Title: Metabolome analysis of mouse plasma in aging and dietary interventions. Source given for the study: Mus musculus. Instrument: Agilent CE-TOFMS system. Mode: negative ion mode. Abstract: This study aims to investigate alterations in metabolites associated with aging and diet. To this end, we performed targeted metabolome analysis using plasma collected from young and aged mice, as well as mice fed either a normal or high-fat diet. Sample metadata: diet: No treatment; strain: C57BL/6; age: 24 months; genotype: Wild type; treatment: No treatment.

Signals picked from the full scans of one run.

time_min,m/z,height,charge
11.80,122.041,2.7e3,-
11.81,61.765,1.7e3,-
11.82,92.191,4.8e3,-
11.82,61.331,2.4e3,-
11.82,124.036,2.0e3,-
11.84,61.127,4.4e3,-
11.85,59.878,8.6e3,-
11.85,120.173,7.2e3,-
11.86,59.980,1.5e4,-
11.87,60.573,3.7e3,-
11.87,61.354,2.3e3,-
11.87,118.933,1.6e3,-
11.89,61.450,2.2e3,-
11.89,118.717,1.5e3,-
11.90,61.756,1.7e3,-
11.90,118.641,1.6e3,-
11.91,92.147,1.1e4,-
11.91,58.584,3.5e3,-
11.92,121.342,2.0e3,-
11.94,92.191,4.7e3,-
11.95,60.184,6.6e3,-
11.95,682.013,4.2e3,1
11.96,60.727,3.2e3,-
11.96,61.272,3.0e3,-
11.96,61.514,2.1e3,-
11.97,118.148,1.9e3,-
11.98,60.401,4.6e3,-
11.98,121.432,1.8e3,-
11.99,121.515,1.7e3,-
11.99,61.806,1.5e3,-
12.00,92.605,1.8e3,-
12.00,123.990,1.8e3,-
12.01,59.983,1.6e4,-
12.01,682.022,2.3e3,-
12.02,92.291,3.4e3,-
12.02,92.470,2.2e3,-
12.02,61.381,2.0e3,-
12.02,144.991,1.9e3,-
12.02,194.989,1.9e3,-
12.06,137.048,1.9e3,-
12.06,118.831,1.6e3,-
12.11,120.173,7.2e3,-
12.11,60.410,4.6e3,-
12.11,92.403,2.8e3,-
12.11,150.048,1.5e3,-
12.13,60.184,6.8e3,-
12.13,92.336,3.3e3,-
12.15,120.485,3.9e3,-
12.15,194.984,2.2e3,-
12.16,92.448,2.2e3,-
12.17,119.841,8.3e3,-
12.17,60.745,3.1e3,-
12.18,60.818,2.8e3,-
12.18,121.766,1.6e3,-
12.20,92.191,5.0e3,-
12.21,123.993,1.9e3,-
12.23,58.812,4.1e3,-
12.24,121.227,2.2e3,-
12.25,254.982,3.7e3,-
12.26,92.133,1.1e4,-
12.26,61.190,2.5e3,-
12.26,106.021,1.8e3,-
12.27,118.022,1.6e3,-
12.27,118.819,1.6e3,-
12.28,94.991,1.9e3,-
12.28,121.432,1.8e3,-
12.29,121.509,1.8e3,-
12.30,174.988,1.0e4,-
12.30,120.173,7.5e3,-
12.30,119.969,6.4e3,-
12.30,68.998,3.9e3,-
12.30,61.349,2.0e3,-
12.30,61.760,1.5e3,-
12.31,92.314,3.0e3,-
12.31,60.809,2.9e3,-
12.35,60.428,4.5e3,-
12.35,122.044,2.7e3,-
12.37,119.644,1.2e4,-
12.37,120.645,3.2e3,-
12.37,60.700,3.2e3,-
12.37,60.836,2.7e3,-
12.38,58.946,4.7e3,-
12.38,155.004,1.7e3,-
12.39,194.984,2.3e3,-
12.39,61.495,1.8e3,-
12.40,120.792,2.6e3,-
12.41,60.093,1.0e4,-
12.43,120.882,2.5e3,-
12.43,61.518,1.8e3,-
12.44,124.035,2.1e3,-
12.45,61.610,1.6e3,-
12.47,60.130,8.7e3,-
12.47,123.989,2.0e3,-
12.48,87.009,1.2e4,-
12.48,122.042,2.7e3,-
12.48,121.573,1.7e3,-
12.50,59.983,1.6e4,-
12.50,60.184,6.6e3,-
12.50,124.031,2.1e3,-
12.53,121.355,2.0e3,-
12.54,59.950,7.3e3,-
12.54,94.992,1.8e3,-
12.55,60.872,2.7e3,-
12.55,61.400,1.9e3,-
12.56,60.093,1.0e4,-
12.56,60.121,9.4e3,-
12.56,60.166,6.9e3,-
12.57,121.490,1.8e3,-
12.58,120.792,2.9e3,-
12.59,120.664,3.0e3,-
12.59,294.982,1.8e3,-
12.59,118.965,1.7e3,-
12.60,59.980,1.6e4,-
12.61,122.037,2.9e3,-
12.61,124.036,2.0e3,-
12.63,92.147,1.1e4,-
12.63,120.415,4.3e3,-
12.63,61.090,3.3e3,-
12.64,61.190,2.4e3,-
12.64,118.211,2.1e3,-
12.65,60.148,7.1e3,-
12.65,58.941,4.4e3,-
12.65,61.491,1.8e3,-
12.66,123.989,2.2e3,-
12.67,62.028,2.4e3,-
12.67,61.701,1.5e3,-
12.68,92.191,5.5e3,-
12.69,60.360,5.1e3,-
12.69,61.135,2.6e3,-
12.69,194.988,2.1e3,-
12.69,118.679,1.7e3,-
12.72,154.999,1.7e3,-
12.72,118.971,1.7e3,-
12.73,60.166,6.7e3,-
12.73,60.184,6.6e3,-
12.73,120.479,3.9e3,-
12.73,152.059,1.9e3,-
12.73,106.025,1.8e3,-
12.74,60.148,7.1e3,-
12.75,118.705,1.6e3,-
12.75,121.625,1.6e3,-
12.76,120.473,4.0e3,-
12.77,119.841,8.0e3,-
12.77,60.446,4.3e3,-
12.77,60.555,3.8e3,-
12.77,118.059,1.9e3,-
12.77,94.996,1.9e3,-
12.78,61.628,1.5e3,-
12.80,118.546,1.9e3,-
12.82,119.598,1.5e4,-
12.82,58.878,4.1e3,-
12.82,134.044,3.0e3,-
12.82,92.442,2.3e3,-
12.85,92.133,1.1e4,-
12.85,118.622,1.9e3,-
12.85,150.044,1.6e3,-
12.86,60.741,2.9e3,-
12.86,154.999,1.8e3,-
12.87,120.677,3.1e3,-
12.88,61.277,2.2e3,-
12.88,118.034,1.7e3,-
12.89,60.301,5.3e3,-
12.89,61.300,2.1e3,-
12.90,60.568,3.5e3,-
12.90,144.991,2.0e3,-
12.93,61.254,2.1e3,-
12.93,194.989,2.1e3,-
12.94,61.208,2.2e3,-
12.94,61.527,1.7e3,-
12.96,121.182,2.3e3,-
12.96,118.198,2.0e3,-
12.96,94.996,1.6e3,-
12.96,92.593,1.6e3,-
12.97,58.941,4.6e3,-
12.97,58.568,3.3e3,-
12.98,120.173,7.5e3,-
12.98,171.009,5.6e3,-
12.98,120.773,2.8e3,-
12.98,92.470,2.3e3,-
12.98,118.286,2.0e3,-
12.99,59.896,8.2e3,-
12.99,94.991,1.9e3,-
12.99,61.450,1.8e3,-
13.00,60.121,8.9e3,-
13.00,60.166,7.0e3,-
13.00,118.698,1.7e3,-
13.00,150.048,1.5e3,-
13.02,122.036,2.7e3,-
13.03,59.783,1.0e4,-
13.04,120.600,3.4e3,-
13.04,62.024,2.6e3,-
13.05,58.972,4.5e3,-
13.05,60.510,4.2e3,-
13.05,58.527,2.7e3,-
13.05,61.327,2.0e3,-
13.05,144.996,1.9e3,-
13.05,118.135,1.9e3,-
13.05,118.635,1.7e3,-
13.06,59.980,1.6e4,-
13.06,119.651,1.4e4,-
13.07,121.753,1.5e3,-
13.08,60.700,3.2e3,-
13.08,118.010,1.8e3,-
13.08,118.363,1.8e3,-
13.09,119.975,6.5e3,-
13.09,120.843,2.7e3,-
13.09,118.743,1.6e3,-
13.10,61.345,1.9e3,-
13.10,121.516,1.8e3,-
13.12,120.907,2.5e3,-
13.12,121.215,2.2e3,-
13.13,59.873,8.8e3,-
13.13,59.950,7.4e3,-
13.13,60.487,4.4e3,-
13.13,118.768,1.6e3,-
13.13,150.048,1.6e3,-
13.15,60.166,7.0e3,-
13.15,61.783,1.5e3,-
13.16,58.972,4.5e3,-
13.16,118.154,1.9e3,-
13.16,61.888,1.5e3,-
13.17,59.837,9.1e3,-
13.17,119.962,6.6e3,-
13.17,92.191,5.0e3,-
13.17,58.660,3.8e3,-
13.18,121.323,2.2e3,-
13.18,77.023,1.7e3,-
13.19,59.980,1.6e4,-
13.21,91.004,4.8e3,-
13.21,61.090,3.3e3,-
13.21,60.772,2.9e3,-
13.21,60.818,2.8e3,-
13.21,118.584,1.9e3,-
13.21,61.500,1.7e3,-
13.22,118.312,1.8e3,-
13.23,61.135,2.6e3,-
13.24,60.166,6.9e3,-
13.24,58.914,4.2e3,-
13.24,92.314,3.4e3,-
13.24,118.224,2.1e3,-
13.25,59.707,1.2e4,-
13.25,92.162,9.5e3,-
13.25,120.696,3.2e3,-
13.26,194.984,2.3e3,-
13.27,119.599,1.4e4,-
13.27,119.682,1.1e4,-
13.27,61.427,1.8e3,-
13.28,682.024,1.6e3,-
13.29,60.636,3.6e3,-
13.29,92.335,3.4e3,-
13.29,118.217,2.1e3,-
13.31,119.899,7.3e3,-
13.31,123.993,2.1e3,-
13.31,666.026,1.6e3,-
13.32,120.645,3.3e3,-
13.32,92.427,2.7e3,-
13.32,92.660,1.5e3,-
13.33,120.434,4.3e3,-
13.33,58.861,4.0e3,-
13.33,91.038,2.0e3,-
13.33,144.996,1.9e3,-
13.34,59.983,1.6e4,-
13.34,106.021,1.9e3,-
13.35,124.036,2.3e3,-
13.36,92.191,4.9e3,-
13.36,58.941,4.7e3,-
13.36,60.460,4.3e3,-
13.36,120.550,3.5e3,-
13.36,120.728,3.2e3,-
13.38,60.113,8.5e3,-
13.41,120.856,2.6e3,-
13.42,118.578,1.8e3,-
13.42,61.564,1.7e3,-
13.43,120.812,2.6e3,-
13.43,137.048,2.1e3,-
13.44,60.166,6.7e3,-
13.44,58.651,3.9e3,-
13.44,144.991,2.2e3,-
13.45,92.162,5.9e3,-
13.45,122.041,2.9e3,-
13.46,58.896,4.1e3,-
13.47,119.988,6.1e3,-
13.47,60.275,5.5e3,-
13.47,61.172,2.4e3,-
13.48,60.781,2.9e3,-
13.49,92.314,3.3e3,-
13.51,155.004,1.8e3,-
13.52,59.980,1.6e4,-
13.52,92.453,2.3e3,-
13.52,61.728,1.5e3,-
13.53,60.093,1.1e4,-
13.53,120.939,2.5e3,-
13.54,61.628,1.6e3,-
13.55,120.601,3.5e3,-
13.55,61.117,3.0e3,-
13.55,61.591,1.6e3,-
13.56,92.133,1.1e4,-
13.56,60.337,5.2e3,-
13.56,118.660,1.7e3,-
13.57,120.243,5.6e3,-
13.57,94.015,4.7e3,-
13.59,60.216,6.4e3,-
13.59,124.040,1.8e3,-
13.62,59.918,8.2e3,-
13.62,60.360,4.9e3,-
13.62,61.404,2.0e3,-
13.63,59.743,1.1e4,-
13.63,60.184,6.7e3,-
13.63,120.358,4.7e3,-
13.63,60.460,4.2e3,-
13.63,60.600,3.7e3,-
13.63,123.989,2.1e3,-
13.63,118.540,1.7e3,-
13.65,61.231,2.2e3,-
13.65,118.236,2.1e3,-
13.66,144.996,1.9e3,-
13.67,59.609,1.6e4,-
13.67,60.166,6.8e3,-
13.67,120.492,3.9e3,-
13.67,60.709,3.1e3,-
13.68,103.005,2.0e3,-
13.70,60.428,4.5e3,-
13.70,58.749,4.4e3,-
13.71,91.034,2.1e3,-
13.71,77.022,1.7e3,-
13.71,61.628,1.6e3,-
13.72,60.121,8.6e3,-
13.72,58.718,4.1e3,-
13.72,121.676,1.5e3,-
13.73,94.018,3.9e3,-
13.73,121.612,1.7e3,-
13.74,92.133,1.1e4,-
13.74,58.612,3.6e3,-
13.74,229.012,2.5e3,-
13.74,118.414,1.9e3,-
13.74,92.660,1.6e3,-
13.76,60.202,6.2e3,-
13.76,120.415,4.2e3,-
13.76,120.600,3.4e3,-
13.76,123.990,2.1e3,-
13.76,61.482,1.8e3,-
13.77,59.824,9.5e3,-
13.77,94.015,4.4e3,-
13.77,194.984,2.1e3,-
13.78,60.144,8.5e3,-
13.78,73.030,1.7e3,-
13.80,61.701,1.5e3,-
13.81,61.090,2.9e3,-
13.81,61.372,1.8e3,-
13.82,187.040,8.8e3,-
13.82,60.166,6.5e3,-
13.83,89.299,3.0e3,-
13.84,85.027,2.2e3,-
13.84,194.989,1.8e3,-
13.85,60.636,3.4e3,-
13.86,58.794,4.0e3,-
13.86,186.041,2.8e3,-
13.88,94.018,3.8e3,-
13.90,65.998,1.7e3,-
13.91,92.147,1.1e4,-
13.91,60.121,8.7e3,-
13.91,118.616,1.7e3,-
13.92,60.157,7.1e3,-
13.92,60.432,4.4e3,-
13.93,121.394,1.9e3,-
13.94,60.184,6.5e3,-
13.95,60.265,5.7e3,-
13.95,61.094,2.9e3,-
13.95,61.755,1.5e3,-
13.96,134.047,2.2e3,-
13.96,121.445,1.8e3,-
13.97,61.168,2.4e3,-
13.98,119.720,9.9e3,-
13.98,94.015,4.3e3,-
13.98,61.459,1.7e3,-
14.00,118.400,1.9e3,-
14.00,61.714,1.5e3,-
14.01,119.930,6.9e3,-
14.01,120.607,3.3e3,-
14.02,61.518,1.7e3,-
14.03,60.505,4.0e3,-
14.03,58.705,4.0e3,-
14.03,60.586,3.6e3,-
14.03,120.651,3.2e3,-
14.04,92.191,4.9e3,-
14.04,121.304,2.1e3,-
14.06,194.989,2.3e3,-
14.07,60.121,8.9e3,-
14.07,60.148,7.1e3,-
14.07,60.166,7.0e3,-
14.07,58.937,4.5e3,-
14.10,60.918,2.5e3,-
14.10,118.439,1.7e3,-
14.11,59.982,1.7e4,-
14.11,120.243,5.6e3,-
14.11,60.311,5.2e3,-
14.11,120.741,3.0e3,-
14.11,106.025,1.7e3,-
14.12,59.720,1.3e4,-
14.12,118.205,2.1e3,-
